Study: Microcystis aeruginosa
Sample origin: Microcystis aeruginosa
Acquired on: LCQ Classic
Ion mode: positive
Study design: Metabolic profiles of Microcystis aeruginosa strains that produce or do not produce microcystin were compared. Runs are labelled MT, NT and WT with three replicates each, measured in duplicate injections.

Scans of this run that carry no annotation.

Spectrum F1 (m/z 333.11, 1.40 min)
{186.206 -> 15.7, 199.915 -> 8.8, 211.888 -> 12.8, 227.207 -> 6.0, 229.906 -> 100.0, 254.835 -> 6.3, 255.991 -> 21.1, 265.013 -> 26.1, 273.948 -> 54.5, 287.335 -> 6.3, 299.864 -> 54.6, 303.017 -> 65.7, 315.043 -> 7.3, 317.679 -> 32.6}

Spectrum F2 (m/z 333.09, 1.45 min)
{211.975 -> 23.4, 229.995 -> 100.0, 231.096 -> 4.1, 255.861 -> 8.6, 265.128 -> 13.2, 271.107 -> 6.2, 273.911 -> 62.5, 298.850 -> 4.7, 299.829 -> 47.9, 302.884 -> 25.8, 314.974 -> 6.2, 318.031 -> 9.2}

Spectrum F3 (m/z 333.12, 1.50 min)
{186.010 -> 20.6, 197.055 -> 7.6, 198.830 -> 18.7, 226.871 -> 7.1, 229.987 -> 100.0, 238.968 -> 12.0, 255.203 -> 8.7, 255.898 -> 32.9, 264.884 -> 32.7, 273.863 -> 72.3, 286.898 -> 42.5, 299.852 -> 42.0, 303.122 -> 87.1, 317.843 -> 25.3}

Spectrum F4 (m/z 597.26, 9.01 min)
{336.958 -> 8.3, 354.264 -> 3.7, 454.218 -> 4.6, 470.239 -> 23.2, 561.104 -> 3.1, 562.036 -> 14.9, 579.248 -> 35.6, 580.224 -> 100.0}

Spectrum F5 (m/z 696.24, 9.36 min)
{308.778 -> 9.8, 440.790 -> 10.2, 591.030 -> 10.6, 625.241 -> 5.5, 679.044 -> 100.0}

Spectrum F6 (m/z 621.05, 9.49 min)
{198.216 -> 4.6, 455.805 -> 3.1, 539.006 -> 15.8, 555.045 -> 4.7, 557.050 -> 40.3, 593.062 -> 5.3, 602.325 -> 6.8, 602.946 -> 100.0}

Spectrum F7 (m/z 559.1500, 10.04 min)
{405.057 -> 3.7, 476.041 -> 27.1, 476.967 -> 8.6, 488.051 -> 100.0, 489.058 -> 19.7}

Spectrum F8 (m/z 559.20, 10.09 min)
{476.064 -> 28.8, 476.984 -> 5.4, 488.024 -> 100.0, 489.047 -> 23.4}

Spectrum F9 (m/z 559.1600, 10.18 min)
{415.743 -> 20.1, 475.147 -> 4.5, 476.018 -> 10.1, 488.077 -> 100.0, 489.115 -> 23.2, 489.831 -> 10.6}

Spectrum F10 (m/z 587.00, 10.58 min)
{391.953 -> 4.4, 407.852 -> 3.1, 419.764 -> 13.3, 449.925 -> 3.5, 472.043 -> 3.2, 475.914 -> 27.3, 510.853 -> 3.7, 516.183 -> 3.4, 521.056 -> 10.0, 521.998 -> 5.8, 525.671 -> 5.9, 538.989 -> 100.0, 558.950 -> 11.4, 569.035 -> 71.4}

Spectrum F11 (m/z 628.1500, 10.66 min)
{393.769 -> 8.5, 394.884 -> 7.9, 436.058 -> 4.8, 436.783 -> 26.5, 480.018 -> 8.0, 480.896 -> 30.3, 481.957 -> 4.4, 535.498 -> 3.9, 544.963 -> 54.3, 562.334 -> 32.5, 564.077 -> 100.0, 581.074 -> 12.7}

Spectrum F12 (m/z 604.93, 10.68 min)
{512.069 -> 3.1, 513.070 -> 4.0, 522.028 -> 7.8, 523.083 -> 4.2, 538.166 -> 8.7, 539.112 -> 42.9, 540.086 -> 100.0, 541.066 -> 69.8, 585.879 -> 5.1, 586.953 -> 7.9}

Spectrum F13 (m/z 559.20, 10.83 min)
{404.946 -> 3.3, 444.110 -> 47.5, 445.122 -> 6.3, 476.092 -> 55.7, 477.151 -> 11.5, 487.376 -> 4.4, 488.010 -> 100.0, 488.989 -> 25.9}

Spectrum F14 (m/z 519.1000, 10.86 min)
{365.027 -> 13.7, 390.873 -> 13.1, 406.977 -> 9.0, 408.029 -> 99.3, 432.079 -> 7.4, 433.870 -> 29.3, 435.972 -> 20.7, 447.760 -> 11.7, 473.365 -> 6.6, 474.543 -> 6.5, 475.211 -> 28.6, 475.979 -> 77.1, 490.978 -> 17.5, 501.029 -> 100.0}

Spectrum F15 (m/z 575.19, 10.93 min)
{418.017 -> 54.6, 419.013 -> 8.1, 461.946 -> 100.0, 462.941 -> 22.4, 492.001 -> 32.6, 493.039 -> 4.7}

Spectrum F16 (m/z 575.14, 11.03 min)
{378.668 -> 4.1, 417.976 -> 54.9, 419.008 -> 10.6, 461.876 -> 100.0, 462.893 -> 22.9, 492.002 -> 31.4, 492.909 -> 7.8}

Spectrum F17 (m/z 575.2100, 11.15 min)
{417.975 -> 61.1, 418.920 -> 7.2, 461.319 -> 4.3, 461.956 -> 100.0, 462.965 -> 3.3, 491.939 -> 19.2, 557.881 -> 3.9}

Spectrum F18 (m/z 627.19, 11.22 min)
{520.158 -> 7.8, 555.133 -> 7.0, 568.103 -> 29.7, 581.112 -> 22.2, 583.077 -> 100.0, 584.120 -> 6.3, 599.071 -> 26.8, 609.058 -> 65.8, 610.116 -> 5.3}

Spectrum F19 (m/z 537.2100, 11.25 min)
{351.761 -> 4.6, 435.505 -> 9.1, 448.075 -> 3.6, 449.198 -> 5.5, 449.856 -> 3.1, 464.863 -> 5.3, 465.843 -> 4.0, 475.137 -> 4.4, 491.872 -> 33.3, 519.018 -> 100.0, 520.057 -> 17.6}

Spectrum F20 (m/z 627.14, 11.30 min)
{392.882 -> 3.5, 436.048 -> 3.7, 479.726 -> 11.4, 520.052 -> 4.1, 544.098 -> 8.2, 550.031 -> 4.3, 568.173 -> 19.9, 579.083 -> 5.8, 580.887 -> 12.4, 583.035 -> 100.0, 584.042 -> 8.5, 599.103 -> 29.1, 609.078 -> 48.8, 610.019 -> 3.2}

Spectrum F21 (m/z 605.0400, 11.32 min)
{439.732 -> 8.3, 519.735 -> 3.9, 556.788 -> 6.6, 559.085 -> 9.7, 559.848 -> 4.4, 577.013 -> 27.2, 586.333 -> 16.3, 586.992 -> 100.0}

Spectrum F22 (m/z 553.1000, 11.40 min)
{395.999 -> 3.0, 423.984 -> 39.4, 439.855 -> 3.9, 451.908 -> 3.0, 481.026 -> 15.4, 506.964 -> 35.4, 525.027 -> 100.0, 534.400 -> 3.2, 535.022 -> 92.8}

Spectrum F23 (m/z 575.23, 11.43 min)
{417.960 -> 19.0, 461.916 -> 29.1, 462.791 -> 5.0, 489.046 -> 4.2, 491.992 -> 6.2, 503.111 -> 12.4, 516.105 -> 42.0, 517.028 -> 7.3, 531.141 -> 100.0, 532.151 -> 23.5, 547.086 -> 19.7, 548.043 -> 6.4, 557.108 -> 81.6, 558.099 -> 20.4}

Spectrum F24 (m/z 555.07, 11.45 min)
{422.962 -> 4.9, 424.879 -> 30.2, 441.128 -> 8.0, 452.815 -> 8.9, 480.932 -> 10.2, 482.129 -> 10.4, 506.779 -> 6.8, 507.701 -> 8.7, 509.048 -> 8.2, 526.009 -> 100.0, 527.121 -> 29.6, 536.117 -> 82.7, 537.077 -> 44.6, 538.099 -> 9.0}

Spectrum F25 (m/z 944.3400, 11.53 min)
{712.216 -> 15.0, 730.277 -> 5.2, 925.290 -> 100.0, 926.258 -> 47.5}

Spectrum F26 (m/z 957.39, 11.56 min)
{708.397 -> 7.0, 726.349 -> 42.8, 727.340 -> 6.3, 744.332 -> 43.3, 745.333 -> 9.9, 939.285 -> 100.0, 940.310 -> 11.9}

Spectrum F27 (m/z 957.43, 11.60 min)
{708.361 -> 4.6, 726.356 -> 38.1, 727.360 -> 6.6, 744.302 -> 38.7, 745.336 -> 9.4, 939.312 -> 100.0, 940.328 -> 12.5}

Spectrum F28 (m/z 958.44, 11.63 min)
{708.375 -> 5.3, 726.341 -> 32.6, 727.370 -> 11.9, 744.308 -> 42.3, 745.316 -> 13.8, 939.340 -> 100.0, 940.339 -> 35.1}

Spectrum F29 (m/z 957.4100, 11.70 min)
{726.253 -> 33.3, 727.336 -> 6.0, 744.316 -> 48.2, 745.276 -> 8.4, 939.239 -> 100.0, 940.343 -> 13.2}

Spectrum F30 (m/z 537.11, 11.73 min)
{365.999 -> 5.5, 407.989 -> 16.3, 444.984 -> 4.8, 464.730 -> 5.3, 473.838 -> 6.4, 489.477 -> 4.5, 494.256 -> 5.1, 508.701 -> 10.9, 517.823 -> 14.1, 519.139 -> 100.0}

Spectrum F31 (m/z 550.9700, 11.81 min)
{322.668 -> 4.4, 422.222 -> 4.7, 478.946 -> 3.3, 490.668 -> 7.3, 504.951 -> 13.0, 507.221 -> 5.5, 508.232 -> 3.3, 518.149 -> 3.6, 522.981 -> 82.0, 533.038 -> 100.0}

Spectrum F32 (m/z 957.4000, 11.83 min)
{453.040 -> 4.4, 471.160 -> 3.0, 708.209 -> 3.5, 709.441 -> 6.2, 725.363 -> 3.0, 726.140 -> 39.6, 727.216 -> 11.6, 744.221 -> 61.7, 745.206 -> 18.7, 825.840 -> 4.6, 939.240 -> 100.0, 940.224 -> 3.8}

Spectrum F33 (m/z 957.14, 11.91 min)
{626.614 -> 6.9, 646.381 -> 3.6, 708.170 -> 12.3, 726.215 -> 60.8, 744.296 -> 25.2, 773.082 -> 7.1, 840.729 -> 6.7, 939.277 -> 100.0, 940.344 -> 5.9}

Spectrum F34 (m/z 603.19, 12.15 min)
{359.060 -> 3.7, 402.028 -> 3.3, 409.343 -> 5.1, 445.998 -> 71.1, 489.933 -> 100.0, 491.930 -> 7.1, 537.047 -> 4.8, 539.442 -> 9.9, 545.057 -> 6.7, 558.952 -> 66.1, 575.401 -> 3.4, 585.003 -> 3.9}

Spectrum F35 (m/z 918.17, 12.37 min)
{369.869 -> 72.8, 414.090 -> 8.6, 431.889 -> 18.0, 482.462 -> 7.3, 486.873 -> 30.2, 500.896 -> 17.6, 528.930 -> 13.7, 640.068 -> 8.2, 692.038 -> 19.7, 710.299 -> 7.8, 715.119 -> 83.4, 733.100 -> 100.0, 801.136 -> 53.1, 819.034 -> 15.3}

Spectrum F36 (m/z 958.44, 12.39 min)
{627.065 -> 7.1, 656.039 -> 6.9, 680.240 -> 14.9, 726.321 -> 9.8, 744.429 -> 50.3, 755.325 -> 10.0, 773.242 -> 100.0, 774.137 -> 20.8, 841.205 -> 17.8, 887.550 -> 8.6, 922.235 -> 6.7, 939.288 -> 65.8, 940.330 -> 40.0, 941.390 -> 10.9}

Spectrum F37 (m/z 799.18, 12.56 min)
{310.983 -> 3.1, 410.950 -> 16.1, 599.020 -> 27.5, 698.970 -> 100.0}

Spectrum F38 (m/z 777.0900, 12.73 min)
{310.993 -> 9.2, 410.314 -> 14.7, 410.928 -> 100.0, 448.509 -> 10.8, 554.879 -> 4.4, 586.021 -> 13.9, 642.139 -> 7.5, 676.774 -> 8.7, 706.053 -> 4.6, 759.325 -> 6.7}

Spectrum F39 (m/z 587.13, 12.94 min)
{375.947 -> 7.9, 419.985 -> 19.1, 467.926 -> 6.2, 475.995 -> 30.6, 484.016 -> 5.0, 501.992 -> 8.2, 521.093 -> 10.4, 521.982 -> 6.2, 539.060 -> 100.0, 541.979 -> 8.9, 542.984 -> 11.2, 559.005 -> 13.2, 569.034 -> 80.7}

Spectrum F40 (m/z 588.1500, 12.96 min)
{419.962 -> 12.8, 420.975 -> 14.1, 476.014 -> 29.6, 476.975 -> 26.2, 502.949 -> 7.3, 522.105 -> 14.5, 539.142 -> 72.4, 540.060 -> 100.0, 543.019 -> 13.1, 543.995 -> 8.5, 558.962 -> 11.0, 560.025 -> 14.2, 569.028 -> 46.5, 570.012 -> 79.6}

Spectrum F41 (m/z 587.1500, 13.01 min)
{375.897 -> 8.2, 419.965 -> 17.3, 467.849 -> 5.9, 475.988 -> 25.3, 484.015 -> 3.7, 495.086 -> 3.2, 501.968 -> 8.3, 521.065 -> 6.5, 521.937 -> 6.2, 539.042 -> 100.0, 541.951 -> 8.1, 542.979 -> 9.2, 558.977 -> 12.1, 569.042 -> 70.2}

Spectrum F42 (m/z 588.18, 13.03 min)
{419.911 -> 7.4, 420.969 -> 12.6, 468.953 -> 5.7, 475.948 -> 9.8, 476.948 -> 24.9, 522.034 -> 10.7, 523.004 -> 5.9, 539.098 -> 12.8, 540.043 -> 100.0, 542.906 -> 10.5, 543.912 -> 6.4, 560.034 -> 10.8, 569.022 -> 6.4, 570.025 -> 66.1}

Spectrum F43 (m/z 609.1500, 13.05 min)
{523.968 -> 10.4, 537.757 -> 3.2, 550.049 -> 8.7, 551.852 -> 14.7, 561.103 -> 3.3, 562.890 -> 5.2, 564.940 -> 12.6, 565.980 -> 3.7, 580.986 -> 100.0, 581.959 -> 5.6}

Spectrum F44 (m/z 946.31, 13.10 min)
{369.920 -> 54.1, 459.818 -> 18.6, 486.905 -> 41.0, 528.909 -> 34.3, 556.907 -> 42.7, 650.022 -> 12.2, 668.024 -> 15.1, 691.955 -> 13.8, 715.088 -> 100.0, 719.938 -> 63.0, 733.091 -> 87.3, 828.984 -> 50.2, 847.000 -> 38.5, 928.089 -> 26.0}

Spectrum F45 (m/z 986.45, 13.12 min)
{656.228 -> 6.9, 690.186 -> 10.4, 708.146 -> 19.8, 726.210 -> 4.4, 755.304 -> 4.0, 773.244 -> 100.0, 825.294 -> 7.7, 851.086 -> 5.2, 869.128 -> 39.4, 887.174 -> 4.8, 940.002 -> 3.1, 942.322 -> 4.6, 968.192 -> 41.0}

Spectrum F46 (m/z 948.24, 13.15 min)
{369.953 -> 38.9, 432.019 -> 13.5, 486.766 -> 21.1, 529.281 -> 15.1, 556.802 -> 20.1, 557.959 -> 26.8, 714.953 -> 20.3, 716.098 -> 91.3, 719.950 -> 17.6, 720.983 -> 38.2, 734.060 -> 100.0, 830.016 -> 65.1, 847.972 -> 37.2, 929.058 -> 33.6}

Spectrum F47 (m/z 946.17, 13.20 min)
{340.081 -> 9.8, 369.951 -> 29.7, 401.988 -> 11.1, 486.888 -> 25.8, 528.798 -> 22.4, 556.840 -> 14.1, 603.001 -> 7.2, 620.686 -> 13.4, 715.126 -> 75.6, 720.018 -> 22.5, 733.086 -> 100.0, 828.345 -> 7.1, 829.030 -> 38.9, 847.032 -> 21.4}

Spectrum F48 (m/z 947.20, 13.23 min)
{369.748 -> 28.2, 486.776 -> 63.9, 528.876 -> 15.7, 556.884 -> 19.7, 715.058 -> 46.6, 715.988 -> 15.2, 719.750 -> 44.7, 720.892 -> 20.4, 732.966 -> 100.0, 734.084 -> 33.5, 828.965 -> 18.2, 846.975 -> 24.1, 848.208 -> 16.8, 928.193 -> 15.8}

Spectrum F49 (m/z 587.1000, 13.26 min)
{363.766 -> 3.7, 412.881 -> 4.6, 419.856 -> 12.6, 449.682 -> 4.2, 467.541 -> 5.3, 476.009 -> 25.1, 483.930 -> 8.3, 494.946 -> 4.3, 521.267 -> 6.3, 522.091 -> 4.5, 538.996 -> 100.0, 559.110 -> 3.1, 569.017 -> 54.0}

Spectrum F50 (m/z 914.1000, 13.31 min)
{333.668 -> 13.7, 452.332 -> 8.3, 486.752 -> 11.4, 501.159 -> 10.4, 511.148 -> 9.6, 529.007 -> 33.0, 556.390 -> 14.0, 570.309 -> 10.4, 636.303 -> 17.8, 683.094 -> 100.0, 687.755 -> 9.4, 701.041 -> 40.3, 797.319 -> 12.3, 895.665 -> 10.2}

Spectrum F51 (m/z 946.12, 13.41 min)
{356.704 -> 9.6, 370.094 -> 18.5, 441.820 -> 4.9, 529.025 -> 9.7, 556.940 -> 4.5, 631.219 -> 4.5, 715.112 -> 38.6, 720.098 -> 29.6, 733.233 -> 100.0, 800.991 -> 4.4, 828.928 -> 19.3, 847.161 -> 9.2, 917.547 -> 3.9, 928.225 -> 22.5}

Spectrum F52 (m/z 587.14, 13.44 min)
{373.927 -> 4.9, 388.669 -> 8.2, 410.454 -> 5.4, 419.753 -> 5.0, 475.817 -> 23.9, 488.822 -> 9.6, 495.033 -> 10.9, 501.870 -> 6.9, 520.907 -> 11.8, 539.043 -> 100.0, 541.786 -> 4.1, 542.948 -> 11.2, 558.987 -> 11.3, 569.065 -> 68.9}

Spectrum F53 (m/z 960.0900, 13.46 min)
{369.840 -> 54.3, 486.687 -> 53.5, 581.093 -> 15.2, 701.093 -> 17.8, 715.220 -> 36.4, 723.901 -> 16.3, 727.454 -> 19.2, 729.096 -> 16.3, 732.423 -> 15.7, 733.108 -> 100.0, 733.980 -> 34.3, 823.234 -> 13.7, 843.136 -> 16.3, 861.008 -> 22.8}

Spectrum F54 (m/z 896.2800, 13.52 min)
{369.945 -> 65.4, 409.815 -> 11.9, 429.811 -> 6.9, 482.975 -> 9.0, 486.845 -> 46.5, 528.976 -> 22.3, 556.840 -> 42.2, 618.012 -> 7.0, 665.114 -> 100.0, 670.034 -> 45.1, 683.059 -> 88.2, 779.107 -> 32.8, 797.034 -> 34.5, 877.960 -> 10.1}

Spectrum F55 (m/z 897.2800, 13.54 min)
{369.943 -> 44.8, 409.984 -> 9.6, 483.041 -> 5.2, 486.841 -> 42.6, 528.948 -> 29.6, 556.935 -> 52.0, 599.976 -> 10.7, 665.160 -> 56.1, 670.004 -> 57.4, 683.085 -> 100.0, 687.939 -> 6.3, 779.028 -> 27.3, 797.025 -> 24.2, 877.985 -> 15.5}

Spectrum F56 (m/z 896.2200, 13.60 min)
{363.413 -> 8.4, 369.940 -> 64.1, 486.933 -> 29.3, 528.925 -> 28.3, 556.994 -> 34.3, 599.326 -> 6.2, 617.782 -> 7.6, 635.962 -> 10.0, 665.102 -> 48.1, 670.015 -> 39.3, 683.056 -> 100.0, 779.099 -> 35.4, 796.987 -> 35.8, 878.021 -> 15.2}

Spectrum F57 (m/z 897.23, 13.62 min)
{369.991 -> 66.2, 486.852 -> 41.4, 487.837 -> 18.6, 528.410 -> 25.1, 556.803 -> 41.3, 557.958 -> 19.8, 664.873 -> 39.4, 666.428 -> 27.1, 669.915 -> 63.3, 683.201 -> 100.0, 684.194 -> 47.2, 779.155 -> 43.7, 796.868 -> 38.6, 878.269 -> 24.4}

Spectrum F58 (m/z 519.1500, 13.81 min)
{222.825 -> 8.3, 336.846 -> 29.4, 382.030 -> 8.4, 404.935 -> 49.1, 408.085 -> 13.1, 420.142 -> 9.2, 433.994 -> 29.5, 435.939 -> 44.2, 447.957 -> 22.1, 461.917 -> 16.2, 474.974 -> 16.0, 490.988 -> 100.0, 492.026 -> 10.5, 501.039 -> 34.8}

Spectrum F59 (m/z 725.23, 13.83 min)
{406.911 -> 3.8, 492.005 -> 6.5, 518.013 -> 3.9, 550.116 -> 19.2, 568.084 -> 89.2, 586.105 -> 3.7, 594.004 -> 29.2, 612.026 -> 100.0, 707.106 -> 39.1}

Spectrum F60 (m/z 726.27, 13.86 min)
{363.071 -> 3.3, 406.949 -> 4.1, 492.027 -> 8.0, 520.128 -> 6.4, 550.114 -> 12.4, 551.107 -> 5.7, 568.118 -> 74.2, 569.086 -> 30.7, 594.025 -> 28.9, 595.097 -> 9.5, 612.068 -> 100.0, 613.062 -> 32.8, 707.132 -> 46.7, 708.147 -> 18.0}

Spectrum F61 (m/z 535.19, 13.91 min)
{224.994 -> 4.3, 268.931 -> 8.1, 406.083 -> 4.7, 422.004 -> 4.8, 424.053 -> 17.4, 432.100 -> 3.1, 449.971 -> 29.4, 461.121 -> 5.7, 490.105 -> 5.4, 491.056 -> 9.1, 501.090 -> 5.6, 507.098 -> 8.2, 517.091 -> 100.0, 518.056 -> 8.9}

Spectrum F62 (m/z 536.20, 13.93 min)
{224.992 -> 3.5, 268.967 -> 8.4, 406.073 -> 4.3, 422.003 -> 3.5, 424.023 -> 18.5, 424.997 -> 3.9, 449.958 -> 33.3, 450.941 -> 8.4, 461.048 -> 4.6, 490.004 -> 4.7, 491.053 -> 9.9, 507.020 -> 10.5, 517.089 -> 100.0, 518.115 -> 30.4}

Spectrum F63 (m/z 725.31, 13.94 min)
{361.084 -> 3.3, 481.206 -> 4.3, 490.057 -> 3.6, 492.083 -> 10.1, 550.011 -> 29.9, 568.126 -> 90.2, 569.071 -> 12.1, 585.927 -> 4.1, 594.050 -> 34.3, 611.973 -> 100.0, 613.061 -> 22.1, 666.877 -> 3.3, 707.145 -> 48.8, 708.014 -> 3.2}

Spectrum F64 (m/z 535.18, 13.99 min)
{268.996 -> 6.1, 406.119 -> 3.4, 424.036 -> 17.0, 432.121 -> 3.6, 449.977 -> 29.6, 461.143 -> 5.0, 464.039 -> 3.3, 490.072 -> 5.2, 491.051 -> 7.8, 501.089 -> 4.2, 507.088 -> 7.9, 517.104 -> 100.0, 518.138 -> 8.5}

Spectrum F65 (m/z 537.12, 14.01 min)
{268.978 -> 5.2, 424.079 -> 5.3, 425.021 -> 12.0, 426.060 -> 6.9, 450.089 -> 5.0, 450.978 -> 27.4, 451.993 -> 13.4, 462.124 -> 6.6, 491.111 -> 6.8, 492.083 -> 8.6, 508.073 -> 6.9, 509.154 -> 4.9, 518.128 -> 100.0, 519.118 -> 44.4}

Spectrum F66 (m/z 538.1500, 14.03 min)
{269.013 -> 3.4, 270.957 -> 4.2, 423.994 -> 4.2, 426.023 -> 12.7, 434.078 -> 3.4, 451.931 -> 35.6, 463.149 -> 6.8, 492.045 -> 4.2, 493.013 -> 7.4, 509.032 -> 7.3, 517.232 -> 3.2, 518.520 -> 3.8, 519.152 -> 100.0, 520.091 -> 26.3}

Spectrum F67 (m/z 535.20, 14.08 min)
{224.995 -> 3.8, 268.957 -> 5.3, 406.010 -> 4.5, 423.969 -> 18.3, 432.014 -> 3.5, 449.971 -> 32.8, 450.998 -> 4.0, 461.100 -> 5.6, 490.126 -> 5.8, 491.055 -> 7.3, 501.024 -> 5.7, 507.019 -> 8.6, 517.103 -> 100.0, 518.110 -> 15.1}

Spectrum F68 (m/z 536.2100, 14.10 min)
{225.010 -> 3.6, 268.960 -> 9.5, 406.073 -> 5.0, 423.954 -> 15.4, 449.911 -> 32.5, 450.857 -> 7.2, 461.083 -> 6.0, 490.093 -> 6.2, 491.060 -> 7.0, 507.063 -> 9.2, 508.070 -> 4.5, 517.124 -> 100.0, 518.150 -> 28.2, 519.090 -> 5.0}

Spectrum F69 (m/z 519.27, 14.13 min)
{251.803 -> 23.3, 336.751 -> 23.6, 337.902 -> 18.5, 381.773 -> 30.4, 390.024 -> 46.2, 404.887 -> 44.8, 407.807 -> 50.7, 432.770 -> 20.2, 434.051 -> 21.6, 462.151 -> 29.1, 475.953 -> 26.1, 490.692 -> 33.3, 501.045 -> 100.0, 502.138 -> 18.8}

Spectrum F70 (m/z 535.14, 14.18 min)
{269.049 -> 6.9, 421.910 -> 7.1, 423.938 -> 19.4, 432.052 -> 3.7, 449.945 -> 33.1, 451.030 -> 4.4, 461.004 -> 4.1, 462.037 -> 3.1, 489.939 -> 4.4, 491.021 -> 7.1, 500.976 -> 3.2, 507.014 -> 14.3, 517.084 -> 100.0, 518.111 -> 19.3}

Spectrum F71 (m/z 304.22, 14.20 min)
{91.021 -> 24.7, 212.110 -> 100.0, 212.907 -> 3.0}

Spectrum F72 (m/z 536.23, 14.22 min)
{268.884 -> 10.0, 424.010 -> 22.5, 424.961 -> 7.8, 449.896 -> 38.4, 461.079 -> 5.3, 489.956 -> 7.3, 490.981 -> 14.5, 492.037 -> 6.0, 501.090 -> 6.8, 506.933 -> 27.2, 507.966 -> 11.6, 517.114 -> 100.0, 518.108 -> 47.7, 519.150 -> 13.5}

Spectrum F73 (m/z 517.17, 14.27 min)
{196.978 -> 7.0, 197.896 -> 41.5, 222.914 -> 100.0, 250.774 -> 56.5, 350.963 -> 9.7, 362.902 -> 8.7, 388.964 -> 7.8, 406.000 -> 38.5, 431.987 -> 15.7, 433.921 -> 35.4, 445.939 -> 8.6, 472.937 -> 20.5, 488.981 -> 32.0, 499.044 -> 36.6}

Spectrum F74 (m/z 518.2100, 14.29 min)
{196.997 -> 9.9, 197.925 -> 46.6, 222.922 -> 100.0, 223.942 -> 13.7, 250.797 -> 50.1, 362.857 -> 10.6, 405.985 -> 42.0, 431.923 -> 15.0, 433.913 -> 18.0, 434.911 -> 10.5, 472.915 -> 17.6, 489.010 -> 20.3, 499.030 -> 30.1, 500.020 -> 11.2}

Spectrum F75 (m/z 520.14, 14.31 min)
{199.912 -> 24.2, 222.944 -> 22.6, 223.838 -> 25.4, 224.904 -> 47.0, 252.755 -> 20.4, 391.054 -> 15.7, 408.009 -> 91.2, 433.911 -> 21.6, 435.799 -> 57.1, 474.926 -> 26.0, 475.990 -> 55.1, 490.906 -> 41.7, 500.988 -> 100.0, 502.022 -> 15.1}

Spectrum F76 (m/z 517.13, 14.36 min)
{197.007 -> 10.3, 197.934 -> 36.1, 222.876 -> 100.0, 250.751 -> 31.4, 351.090 -> 7.4, 362.926 -> 5.7, 388.821 -> 6.8, 406.015 -> 32.9, 431.959 -> 21.6, 433.925 -> 34.0, 446.039 -> 9.4, 472.889 -> 27.3, 489.013 -> 27.3, 499.034 -> 33.4}

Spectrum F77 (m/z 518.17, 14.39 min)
{197.791 -> 60.1, 222.864 -> 100.0, 223.850 -> 13.2, 250.840 -> 58.4, 251.810 -> 13.0, 405.892 -> 51.7, 432.011 -> 31.3, 433.881 -> 25.4, 445.951 -> 14.2, 472.976 -> 28.1, 489.067 -> 36.5, 489.971 -> 9.8, 498.976 -> 38.5, 499.962 -> 17.6}

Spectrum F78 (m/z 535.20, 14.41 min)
{268.844 -> 5.1, 407.138 -> 3.1, 421.978 -> 3.7, 423.201 -> 3.2, 423.910 -> 13.9, 432.195 -> 3.3, 449.835 -> 24.5, 450.811 -> 4.3, 461.298 -> 5.2, 489.896 -> 4.6, 490.896 -> 10.5, 501.470 -> 3.6, 517.068 -> 100.0, 518.108 -> 23.9}

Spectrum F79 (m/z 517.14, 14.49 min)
{179.809 -> 13.8, 222.940 -> 100.0, 250.834 -> 36.3, 363.024 -> 12.2, 403.053 -> 13.4, 406.023 -> 14.5, 429.954 -> 11.2, 432.001 -> 22.4, 433.935 -> 14.8, 446.176 -> 10.8, 472.813 -> 12.9, 488.713 -> 18.7, 498.070 -> 17.1, 499.208 -> 17.0}

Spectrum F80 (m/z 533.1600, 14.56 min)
{196.916 -> 49.2, 197.896 -> 36.1, 264.928 -> 100.0, 292.837 -> 16.6, 337.013 -> 13.6, 375.797 -> 6.0, 419.857 -> 7.1, 421.961 -> 8.2, 447.950 -> 13.5, 487.981 -> 10.9, 488.960 -> 34.6, 505.030 -> 14.6, 515.074 -> 53.3, 516.021 -> 6.9}

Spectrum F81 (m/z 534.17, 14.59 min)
{196.961 -> 54.7, 197.956 -> 43.4, 264.911 -> 100.0, 265.974 -> 15.8, 292.758 -> 21.0, 337.002 -> 15.4, 421.959 -> 11.4, 447.982 -> 10.5, 450.036 -> 14.1, 488.946 -> 31.4, 489.957 -> 13.1, 515.034 -> 54.0, 516.134 -> 11.2, 517.090 -> 20.6}

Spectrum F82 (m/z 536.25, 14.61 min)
{196.924 -> 4.6, 266.990 -> 7.0, 268.927 -> 6.2, 423.884 -> 18.9, 449.959 -> 35.5, 450.877 -> 13.7, 451.926 -> 10.2, 490.242 -> 4.8, 491.052 -> 9.6, 506.941 -> 5.0, 510.079 -> 4.7, 517.143 -> 100.0, 518.291 -> 22.9, 519.208 -> 13.5}

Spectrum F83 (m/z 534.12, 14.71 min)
{196.865 -> 15.7, 264.890 -> 24.8, 265.782 -> 5.3, 268.978 -> 8.0, 376.913 -> 6.5, 394.902 -> 7.1, 406.103 -> 6.7, 431.980 -> 6.2, 449.903 -> 22.6, 461.036 -> 15.7, 489.439 -> 11.2, 515.101 -> 7.3, 516.357 -> 15.5, 517.083 -> 100.0}

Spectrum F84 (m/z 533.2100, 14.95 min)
{196.896 -> 37.7, 197.886 -> 30.6, 264.927 -> 100.0, 265.912 -> 6.1, 292.869 -> 15.9, 336.937 -> 9.2, 394.255 -> 6.1, 421.968 -> 11.9, 447.715 -> 13.6, 488.993 -> 22.3, 489.951 -> 7.4, 504.937 -> 8.1, 514.992 -> 35.8, 515.987 -> 10.1}

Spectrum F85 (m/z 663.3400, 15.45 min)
{502.030 -> 7.9, 548.027 -> 34.2, 549.081 -> 12.6, 592.072 -> 100.0, 592.947 -> 20.7, 645.009 -> 16.4, 646.096 -> 5.0}

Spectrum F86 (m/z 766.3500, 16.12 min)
{290.863 -> 18.0, 316.853 -> 18.1, 466.718 -> 6.0, 535.016 -> 5.1, 617.479 -> 3.9, 623.091 -> 6.2, 654.163 -> 6.0, 673.774 -> 8.0, 704.910 -> 14.4, 748.969 -> 100.0}

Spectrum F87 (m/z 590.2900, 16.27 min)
{290.981 -> 11.9, 358.687 -> 5.3, 402.907 -> 4.5, 446.920 -> 12.7, 485.128 -> 4.0, 573.001 -> 100.0}

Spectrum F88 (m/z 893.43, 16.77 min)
{332.167 -> 8.4, 487.475 -> 4.5, 538.001 -> 11.3, 539.226 -> 100.0, 540.162 -> 17.4, 550.222 -> 7.0, 552.753 -> 5.0, 570.200 -> 3.6, 601.045 -> 3.1, 614.949 -> 66.7, 688.544 -> 7.3, 824.369 -> 4.2}

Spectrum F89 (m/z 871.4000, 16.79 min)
{533.182 -> 28.2, 534.070 -> 6.0, 592.024 -> 15.9, 593.120 -> 100.0, 594.121 -> 16.1, 612.008 -> 3.1, 673.955 -> 3.6}

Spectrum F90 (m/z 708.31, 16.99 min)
{336.814 -> 4.1, 492.021 -> 6.4, 519.716 -> 10.2, 550.016 -> 58.9, 551.088 -> 54.3, 552.080 -> 30.3, 576.055 -> 9.5, 586.160 -> 6.8, 586.889 -> 8.4, 587.899 -> 6.5, 594.083 -> 100.0, 594.906 -> 92.5, 596.005 -> 35.7, 663.084 -> 5.5}

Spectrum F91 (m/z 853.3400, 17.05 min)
{518.110 -> 8.3, 560.094 -> 14.1, 575.042 -> 7.5, 677.264 -> 9.5, 678.277 -> 5.7, 696.142 -> 55.0, 697.203 -> 19.0, 740.161 -> 46.0, 741.142 -> 19.8, 746.976 -> 5.7, 761.195 -> 100.0, 762.165 -> 18.3, 825.199 -> 13.3, 835.171 -> 6.5}
